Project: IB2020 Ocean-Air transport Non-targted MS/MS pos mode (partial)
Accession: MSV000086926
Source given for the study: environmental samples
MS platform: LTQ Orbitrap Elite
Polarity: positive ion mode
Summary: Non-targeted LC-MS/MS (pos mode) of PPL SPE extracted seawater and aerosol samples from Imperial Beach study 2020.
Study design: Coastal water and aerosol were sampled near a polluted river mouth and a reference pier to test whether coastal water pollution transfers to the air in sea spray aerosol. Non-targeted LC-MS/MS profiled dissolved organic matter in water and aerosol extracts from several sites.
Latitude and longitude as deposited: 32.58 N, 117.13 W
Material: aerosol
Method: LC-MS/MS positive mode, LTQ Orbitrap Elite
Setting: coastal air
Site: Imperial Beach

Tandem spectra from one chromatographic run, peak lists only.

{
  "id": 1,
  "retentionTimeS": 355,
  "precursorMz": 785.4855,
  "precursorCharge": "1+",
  "MZ": [235.111, 785.484],
  "I": [1, 100]
}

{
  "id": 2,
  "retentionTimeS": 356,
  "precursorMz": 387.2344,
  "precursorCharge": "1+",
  "MZ": [387.234],
  "I": [100]
}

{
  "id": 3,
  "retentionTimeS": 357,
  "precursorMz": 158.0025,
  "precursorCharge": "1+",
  "MZ": [97.007, 106.992, 125.002, 130.008, 134.972, 148.018, 158.003],
  "I": [20, 23, 100, 4, 5, 5, 9]
}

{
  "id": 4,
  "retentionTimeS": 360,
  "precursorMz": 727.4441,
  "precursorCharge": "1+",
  "MZ": [535.906, 727.443],
  "I": [1, 100]
}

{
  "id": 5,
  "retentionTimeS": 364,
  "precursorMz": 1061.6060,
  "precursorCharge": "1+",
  "MZ": [69.072, 111.901, 185.026, 229.965, 239.810, 246.813, 278.195, 292.291, 305.135, 320.964, 462.827, 475.246, 493.260, 494.263, 533.291, 534.294, 551.302, 552.303, 591.334, 592.331, 609.344, 610.340, 649.369, 666.044, 667.393, 668.375, 709.071, 1061.604],
  "I": [2, 2, 2, 2, 1, 2, 2, 1, 1, 1, 2, 6, 20, 5, 21, 6, 43, 13, 15, 4, 20, 5, 2, 2, 2, 2, 1, 100]
}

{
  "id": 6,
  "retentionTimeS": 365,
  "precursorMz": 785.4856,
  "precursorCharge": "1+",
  "MZ": [783.465, 785.485],
  "I": [1, 100]
}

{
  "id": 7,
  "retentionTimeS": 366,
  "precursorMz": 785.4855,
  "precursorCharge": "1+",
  "MZ": [783.471, 785.485],
  "I": [1, 100]
}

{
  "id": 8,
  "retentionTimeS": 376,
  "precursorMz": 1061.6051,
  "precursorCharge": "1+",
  "MZ": [60.937, 77.962, 90.935, 96.974, 104.121, 109.893, 117.107, 183.941, 262.234, 475.249, 476.254, 490.942, 493.259, 494.260, 533.291, 534.291, 549.282, 551.302, 552.307, 591.332, 592.332, 609.343, 610.348, 649.372, 667.388, 668.384, 903.867, 1061.603],
  "I": [2, 2, 2, 2, 2, 2, 2, 2, 2, 20, 4, 2, 34, 6, 36, 8, 4, 74, 19, 18, 5, 64, 16, 4, 18, 7, 3, 100]
}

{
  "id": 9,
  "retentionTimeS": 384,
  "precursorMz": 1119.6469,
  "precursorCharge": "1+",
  "MZ": [57.941, 74.884, 82.871, 177.810, 223.034, 320.350, 392.929, 448.970, 493.257, 494.262, 533.290, 534.290, 551.302, 552.308, 555.526, 587.247, 591.337, 592.337, 609.343, 610.348, 621.131, 649.369, 667.376, 668.386, 686.443, 758.598, 1119.648],
  "I": [3, 3, 3, 3, 4, 4, 4, 4, 15, 6, 20, 11, 54, 26, 4, 4, 20, 18, 40, 20, 4, 5, 12, 4, 3, 3, 100]
}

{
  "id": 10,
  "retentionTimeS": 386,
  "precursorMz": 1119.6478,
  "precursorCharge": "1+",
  "MZ": [57.984, 78.008, 86.069, 172.923, 227.222, 255.782, 331.769, 411.672, 475.250, 493.258, 494.260, 498.195, 533.292, 534.292, 551.301, 552.308, 569.118, 591.335, 592.330, 609.343, 610.348, 646.987, 649.369, 650.367, 667.378, 668.386, 980.373, 1119.645],
  "I": [5, 5, 4, 4, 6, 4, 4, 4, 7, 18, 10, 4, 17, 9, 50, 22, 4, 19, 9, 37, 27, 4, 12, 6, 11, 7, 4, 100]
}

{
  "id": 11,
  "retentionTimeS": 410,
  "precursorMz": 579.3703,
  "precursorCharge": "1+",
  "MZ": [255.210, 579.370],
  "I": [2, 100]
}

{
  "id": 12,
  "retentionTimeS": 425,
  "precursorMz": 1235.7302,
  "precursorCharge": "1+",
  "MZ": [55.085, 71.073, 253.299, 279.832, 282.784, 295.741, 296.813, 300.071, 410.047, 471.414, 519.726, 537.401, 551.295, 552.304, 591.328, 609.347, 610.340, 649.367, 650.373, 667.391, 668.384, 707.402, 725.417, 727.190, 734.085, 793.758, 877.530, 1235.729],
  "I": [16, 17, 17, 18, 19, 28, 16, 22, 19, 19, 21, 30, 66, 48, 31, 83, 59, 18, 36, 79, 36, 28, 21, 20, 19, 18, 19, 100]
}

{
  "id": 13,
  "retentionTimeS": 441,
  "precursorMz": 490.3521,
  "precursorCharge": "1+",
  "MZ": [489.282, 489.345, 490.294, 490.350],
  "I": [8, 100, 4, 24]
}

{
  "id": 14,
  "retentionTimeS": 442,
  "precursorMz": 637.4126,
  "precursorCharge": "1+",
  "MZ": [636.399, 637.411, 637.542],
  "I": [26, 100, 3]
}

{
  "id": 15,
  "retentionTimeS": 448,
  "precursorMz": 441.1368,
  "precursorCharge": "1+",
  "MZ": [165.090, 242.174, 243.177, 283.990, 301.135, 312.020, 319.150, 326.038, 338.022, 380.083, 382.099, 397.276, 400.110, 416.106, 418.120, 423.125, 423.286, 434.115, 436.130],
  "I": [9, 4, 4, 4, 3, 3, 8, 3, 8, 4, 42, 8, 100, 18, 16, 7, 4, 18, 17]
}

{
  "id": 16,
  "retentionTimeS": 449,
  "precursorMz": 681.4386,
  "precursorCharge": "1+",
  "MZ": [680.328, 680.417, 681.438],
  "I": [3, 13, 100]
}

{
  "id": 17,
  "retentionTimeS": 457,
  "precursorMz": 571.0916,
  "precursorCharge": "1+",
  "MZ": [58.066, 89.059, 104.070, 109.101, 115.075, 149.060, 439.997, 468.029, 571.092],
  "I": [4, 1, 49, 1, 1, 1, 61, 42, 100]
}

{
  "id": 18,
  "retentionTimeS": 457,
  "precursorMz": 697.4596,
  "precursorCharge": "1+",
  "MZ": [696.456, 697.459],
  "I": [33, 100]
}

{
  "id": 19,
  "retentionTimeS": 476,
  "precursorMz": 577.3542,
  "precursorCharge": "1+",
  "MZ": [505.333, 506.336, 577.349],
  "I": [22, 6, 100]
}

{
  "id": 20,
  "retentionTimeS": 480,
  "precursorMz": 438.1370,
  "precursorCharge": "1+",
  "MZ": [275.121, 335.168, 374.099, 392.106, 397.109, 410.115, 415.121, 432.132, 433.132, 438.137],
  "I": [3, 7, 3, 6, 10, 34, 90, 3, 100, 9]
}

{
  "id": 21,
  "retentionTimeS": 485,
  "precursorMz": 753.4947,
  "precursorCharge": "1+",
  "MZ": [753.495],
  "I": [100]
}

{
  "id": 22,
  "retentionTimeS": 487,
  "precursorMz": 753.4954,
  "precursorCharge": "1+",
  "MZ": [753.495],
  "I": [100]
}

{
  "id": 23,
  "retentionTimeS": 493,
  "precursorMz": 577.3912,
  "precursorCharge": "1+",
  "MZ": [505.333, 506.332, 577.397],
  "I": [11, 1, 100]
}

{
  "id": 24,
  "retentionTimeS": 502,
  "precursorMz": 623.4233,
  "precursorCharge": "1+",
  "MZ": [622.420, 623.423],
  "I": [61, 100]
}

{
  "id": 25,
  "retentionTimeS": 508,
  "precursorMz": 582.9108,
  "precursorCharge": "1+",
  "MZ": [171.115, 171.802, 173.975, 227.739, 231.045, 234.969, 236.966, 256.264, 296.960, 298.958, 300.290, 340.762, 344.317, 358.951, 360.950, 389.717, 392.201, 405.159, 423.170, 471.745, 497.244, 520.423],
  "I": [8, 8, 10, 8, 8, 43, 19, 24, 37, 40, 15, 8, 18, 18, 30, 8, 8, 100, 50, 9, 8, 9]
}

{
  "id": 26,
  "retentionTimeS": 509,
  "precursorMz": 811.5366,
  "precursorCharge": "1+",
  "MZ": [811.536, 811.665, 811.725],
  "I": [100, 3, 3]
}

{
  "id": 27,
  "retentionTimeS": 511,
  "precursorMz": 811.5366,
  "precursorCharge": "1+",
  "MZ": [811.536, 811.665, 811.724],
  "I": [100, 3, 3]
}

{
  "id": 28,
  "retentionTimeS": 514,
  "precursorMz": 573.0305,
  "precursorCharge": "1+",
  "MZ": [69.932, 72.927, 118.843, 119.027, 124.999, 129.918, 133.086, 137.848, 143.010, 149.095, 169.026, 179.000, 191.108, 203.182, 204.963, 245.035, 251.922, 267.003, 276.143, 284.067, 313.101, 345.009, 419.297, 490.886, 491.031, 491.391, 495.738, 555.348],
  "I": [5, 6, 5, 6, 94, 5, 6, 6, 9, 5, 100, 6, 5, 7, 6, 11, 5, 16, 9, 5, 5, 6, 6, 6, 5, 12, 7, 17]
}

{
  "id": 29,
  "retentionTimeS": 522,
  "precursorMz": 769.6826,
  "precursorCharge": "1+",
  "MZ": [214.252, 215.255, 230.247, 331.178, 350.186, 433.153, 451.162, 513.109, 514.117, 633.262, 689.375, 709.438],
  "I": [13, 3, 100, 3, 2, 16, 4, 11, 2, 2, 9, 6]
}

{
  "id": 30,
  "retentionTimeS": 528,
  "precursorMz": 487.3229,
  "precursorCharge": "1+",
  "MZ": [445.277, 487.320],
  "I": [1, 100]
}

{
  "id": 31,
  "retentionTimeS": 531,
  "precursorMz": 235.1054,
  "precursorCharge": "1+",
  "MZ": [111.053, 151.039, 152.042, 235.105],
  "I": [19, 48, 2, 100]
}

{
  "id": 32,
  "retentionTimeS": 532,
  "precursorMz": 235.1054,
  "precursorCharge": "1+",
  "MZ": [111.053, 151.039, 152.042, 235.106],
  "I": [17, 45, 1, 100]
}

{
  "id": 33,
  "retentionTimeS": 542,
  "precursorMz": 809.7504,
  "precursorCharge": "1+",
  "MZ": [193.177, 211.036, 231.023, 240.980, 242.284, 316.377, 356.912, 405.849, 447.088, 584.865, 626.398, 691.797, 737.463, 745.939],
  "I": [13, 15, 13, 15, 99, 13, 14, 14, 15, 14, 15, 15, 100, 15]
}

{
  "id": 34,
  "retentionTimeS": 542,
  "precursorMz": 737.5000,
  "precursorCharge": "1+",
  "MZ": [737.500],
  "I": [100]
}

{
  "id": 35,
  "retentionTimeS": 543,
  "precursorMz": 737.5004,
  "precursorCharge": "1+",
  "MZ": [737.501],
  "I": [100]
}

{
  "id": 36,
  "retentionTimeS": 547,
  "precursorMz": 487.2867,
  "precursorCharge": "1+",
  "MZ": [367.282, 487.288],
  "I": [3, 100]
}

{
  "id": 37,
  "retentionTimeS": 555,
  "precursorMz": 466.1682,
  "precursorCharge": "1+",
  "MZ": [233.074, 247.088, 303.151, 372.079, 382.101, 384.112, 396.099, 400.111, 410.115, 420.136, 425.144, 438.147, 443.152, 461.164, 466.172],
  "I": [6, 6, 9, 3, 8, 4, 5, 3, 3, 15, 5, 100, 31, 40, 4]
}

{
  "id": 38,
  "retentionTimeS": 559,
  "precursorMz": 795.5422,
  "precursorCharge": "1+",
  "MZ": [795.541, 795.669, 795.724],
  "I": [100, 3, 3]
}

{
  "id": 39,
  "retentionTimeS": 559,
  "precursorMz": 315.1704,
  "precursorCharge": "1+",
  "MZ": [114.961, 115.967, 153.102, 154.108, 170.085, 181.086, 186.164, 187.111, 269.189, 283.114, 297.184, 297.220, 315.170],
  "I": [6, 2, 5, 54, 100, 3, 5, 3, 3, 2, 4, 2, 96]
}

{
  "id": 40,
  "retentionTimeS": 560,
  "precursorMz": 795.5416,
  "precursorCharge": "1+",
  "MZ": [795.542],
  "I": [100]
}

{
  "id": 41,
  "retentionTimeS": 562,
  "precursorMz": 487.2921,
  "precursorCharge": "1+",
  "MZ": [401.286, 479.996],
  "I": [100, 3]
}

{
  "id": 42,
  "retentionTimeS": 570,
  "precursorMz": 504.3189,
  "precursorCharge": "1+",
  "MZ": [503.355, 504.358],
  "I": [100, 33]
}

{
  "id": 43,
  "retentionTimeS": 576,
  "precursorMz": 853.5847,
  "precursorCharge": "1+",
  "MZ": [853.583, 853.722, 853.787],
  "I": [100, 4, 4]
}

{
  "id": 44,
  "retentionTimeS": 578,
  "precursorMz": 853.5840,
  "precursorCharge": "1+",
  "MZ": [853.584, 853.723, 853.788],
  "I": [100, 3, 4]
}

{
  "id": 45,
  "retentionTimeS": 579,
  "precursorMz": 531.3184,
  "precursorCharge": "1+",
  "MZ": [363.159, 385.292, 386.292, 495.333],
  "I": [6, 100, 9, 3]
}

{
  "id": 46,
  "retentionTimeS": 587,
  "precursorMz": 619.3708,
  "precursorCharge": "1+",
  "MZ": [67.902, 169.129, 196.194, 275.896, 282.121, 291.231, 390.691, 409.237, 439.365, 487.154, 499.362, 547.877, 586.631],
  "I": [19, 24, 20, 21, 33, 24, 22, 28, 22, 22, 100, 36, 35]
}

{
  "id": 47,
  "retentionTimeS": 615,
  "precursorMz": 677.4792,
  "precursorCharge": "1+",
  "MZ": [677.480],
  "I": [100]
}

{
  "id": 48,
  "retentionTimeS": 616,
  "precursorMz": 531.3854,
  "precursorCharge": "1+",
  "MZ": [531.385],
  "I": [100]
}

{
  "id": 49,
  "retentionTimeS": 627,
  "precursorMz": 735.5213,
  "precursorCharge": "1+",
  "MZ": [735.522],
  "I": [100]
}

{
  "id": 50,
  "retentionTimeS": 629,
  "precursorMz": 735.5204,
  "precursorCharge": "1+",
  "MZ": [735.522],
  "I": [100]
}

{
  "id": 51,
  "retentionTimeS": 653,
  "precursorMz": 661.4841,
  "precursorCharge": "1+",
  "MZ": [661.484, 661.580, 661.624],
  "I": [100, 3, 3]
}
